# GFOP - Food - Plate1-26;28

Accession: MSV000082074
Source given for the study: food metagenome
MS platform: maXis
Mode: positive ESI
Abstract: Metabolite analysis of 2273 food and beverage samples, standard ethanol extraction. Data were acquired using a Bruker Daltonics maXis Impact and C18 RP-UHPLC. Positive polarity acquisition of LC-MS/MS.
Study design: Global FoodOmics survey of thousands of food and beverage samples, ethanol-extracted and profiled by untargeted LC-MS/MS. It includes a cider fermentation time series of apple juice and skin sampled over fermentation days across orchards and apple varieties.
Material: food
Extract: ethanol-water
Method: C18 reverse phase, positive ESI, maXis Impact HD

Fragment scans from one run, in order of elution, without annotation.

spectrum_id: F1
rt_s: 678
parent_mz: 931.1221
mz: [87.046,164.008,200.123,229.143,283.264,284.273,417.242,418.251,475.295,533.324,591.387,621.495,649.408,707.449,762.507,763.487,765.500,766.509,823.523,907.620,928.135,928.634,928.730,929.152,931.120]
int: [1,1,1,2,2,1,1,1,2,2,3,1,2,2,3,1,2,1,1,1,2,3,1,1,100]

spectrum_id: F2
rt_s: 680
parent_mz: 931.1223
mz: [283.265,311.300,475.294,533.337,591.375,592.374,621.487,649.410,707.452,762.502,765.498,823.542,907.622,928.134,928.648,929.145,931.122]
int: [3,2,3,2,2,1,1,1,3,3,3,1,1,2,3,2,100]

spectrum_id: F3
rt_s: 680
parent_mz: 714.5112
mz: [135.119,239.240,263.239,282.277,573.487,574.490,711.430,712.433]
int: [5,6,4,4,100,33,58,25]

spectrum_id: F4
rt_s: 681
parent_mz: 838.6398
mz: [184.074,599.506,838.640]
int: [4,2,100]

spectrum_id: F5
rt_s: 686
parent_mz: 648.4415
mz: [409.272,447.290,525.858,646.513,648.441]
int: [1,1,1,2,100]

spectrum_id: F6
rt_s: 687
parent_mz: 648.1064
mz: [175.133,389.256,438.287,438.786,447.288,448.306,505.334,632.083,645.492,648.106]
int: [1,1,1,2,1,1,1,2,1,100]

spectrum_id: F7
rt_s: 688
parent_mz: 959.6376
mz: [87.044,117.093,200.120,475.285,707.469,737.507,765.481,795.540,881.584,957.677,959.639]
int: [2,3,3,2,3,2,2,2,2,5,100]

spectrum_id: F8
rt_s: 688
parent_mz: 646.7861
mz: [176.087,380.240,438.286,564.382,621.416,632.426]
int: [72,74,82,74,100,74]

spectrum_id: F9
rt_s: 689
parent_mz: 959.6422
mz: [157.102,157.121,311.296,533.328,563.377,649.403,707.449,708.466,765.496,957.159,957.654,959.639]
int: [2,3,3,2,2,2,2,1,2,2,2,100]

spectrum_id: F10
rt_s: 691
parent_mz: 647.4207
mz: [264.264,313.195,505.309,563.378,587.464,632.422,644.678,645.505,647.424]
int: [5,4,4,7,4,5,4,21,100]

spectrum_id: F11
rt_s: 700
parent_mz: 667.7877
mz: [331.215,496.333,651.766,652.112,662.833,665.448,665.866,667.787]
int: [2,2,3,2,2,2,2,100]

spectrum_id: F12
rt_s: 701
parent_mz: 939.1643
mz: [283.265,311.296,939.160]
int: [10,3,100]

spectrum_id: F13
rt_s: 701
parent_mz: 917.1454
mz: [283.263,852.656,917.151]
int: [8,4,100]

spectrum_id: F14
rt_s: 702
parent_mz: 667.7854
mz: [365.221,371.245,380.263,389.243,447.290,467.319,651.436,651.773,652.110,652.425,665.533,667.786]
int: [1,1,1,1,2,1,4,2,1,2,1,100]

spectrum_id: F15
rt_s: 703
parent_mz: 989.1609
mz: [99.078,765.489,917.164,960.666,961.190,987.190,989.163]
int: [3,3,2,5,4,3,100]

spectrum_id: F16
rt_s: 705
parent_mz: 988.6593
mz: [961.175,986.764,988.662]
int: [7,4,100]

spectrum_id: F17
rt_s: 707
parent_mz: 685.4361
mz: [683.430,685.436]
int: [1,100]

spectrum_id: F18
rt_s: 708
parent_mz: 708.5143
mz: [439.205,440.202,495.267,496.267,497.274,551.329,552.333,553.333,607.393,608.396,609.398,663.454,664.458,665.465]
int: [14,4,62,16,4,89,28,8,100,48,6,98,43,10]

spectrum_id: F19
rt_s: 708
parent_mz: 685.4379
mz: [685.437]
int: [100]

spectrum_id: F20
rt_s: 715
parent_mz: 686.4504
mz: [417.242,591.367,670.786,671.119,671.439,671.776,683.447,686.449]
int: [3,2,5,7,2,2,3,100]

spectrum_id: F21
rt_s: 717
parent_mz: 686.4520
mz: [423.272,481.308,525.348,539.835,615.500,670.786,671.120,671.459,671.781,683.438,684.434,686.451]
int: [2,2,2,2,4,4,5,4,3,2,2,100]

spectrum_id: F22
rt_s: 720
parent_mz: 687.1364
mz: [475.290,615.497,616.313,616.501,617.507,684.447,685.439,687.135]
int: [2,18,2,27,8,2,14,100]

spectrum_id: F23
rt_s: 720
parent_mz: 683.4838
mz: [467.321,496.337,615.497,616.422,616.499,617.503,679.465,681.413]
int: [3,3,100,3,49,5,3,4]

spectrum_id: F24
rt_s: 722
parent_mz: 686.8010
mz: [438.280,615.410,615.494,616.500,617.501,684.437,686.801]
int: [2,2,36,25,8,2,100]

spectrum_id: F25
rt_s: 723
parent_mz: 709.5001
mz: [90.976,641.513,642.518,643.520,686.809,687.136,687.478,706.143]
int: [3,100,50,10,6,4,4,3]

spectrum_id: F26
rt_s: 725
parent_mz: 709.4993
mz: [641.512,642.516,643.517,686.799,705.809,706.133,706.478,706.816,707.497]
int: [100,45,13,4,6,15,10,3,3]

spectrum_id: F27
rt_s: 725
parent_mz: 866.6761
mz: [866.265,866.672]
int: [1,100]

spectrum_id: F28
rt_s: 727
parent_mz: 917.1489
mz: [283.265,337.165,917.151]
int: [4,2,100]

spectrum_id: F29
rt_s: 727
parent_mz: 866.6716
mz: [863.578,866.670]
int: [3,100]

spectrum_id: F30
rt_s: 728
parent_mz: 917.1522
mz: [283.265,917.150]
int: [3,100]

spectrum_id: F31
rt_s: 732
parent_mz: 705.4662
mz: [423.263,641.511,642.522,690.137,690.467,690.797,691.133,705.468]
int: [10,53,8,4,8,4,7,100]

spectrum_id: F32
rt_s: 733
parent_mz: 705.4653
mz: [641.513,690.142,690.465,690.800,705.466]
int: [4,6,7,8,100]

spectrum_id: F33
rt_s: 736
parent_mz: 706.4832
mz: [641.515,706.485]
int: [10,100]

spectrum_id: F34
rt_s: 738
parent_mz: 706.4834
mz: [447.284,641.519,690.460,706.482]
int: [2,3,4,100]

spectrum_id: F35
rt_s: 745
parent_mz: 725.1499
mz: [685.437,686.438,706.146,709.479,709.808,725.151]
int: [6,5,8,5,7,100]

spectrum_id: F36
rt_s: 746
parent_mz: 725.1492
mz: [452.290,685.425,686.431,706.159,706.487,706.818,725.145]
int: [4,8,4,4,6,6,100]

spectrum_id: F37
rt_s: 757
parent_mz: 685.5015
mz: [90.979,617.512,618.520,619.517,683.421]
int: [6,100,42,14,6]

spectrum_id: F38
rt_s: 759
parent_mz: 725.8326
mz: [685.438,686.447,725.830]
int: [5,6,100]

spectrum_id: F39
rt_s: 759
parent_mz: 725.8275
mz: [135.002,685.435,725.833]
int: [6,6,100]

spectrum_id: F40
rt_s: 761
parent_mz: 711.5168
mz: [90.975,643.529,644.531,645.532]
int: [4,100,45,9]

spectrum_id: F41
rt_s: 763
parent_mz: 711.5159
mz: [643.433,643.529,644.533,645.538]
int: [4,100,56,10]
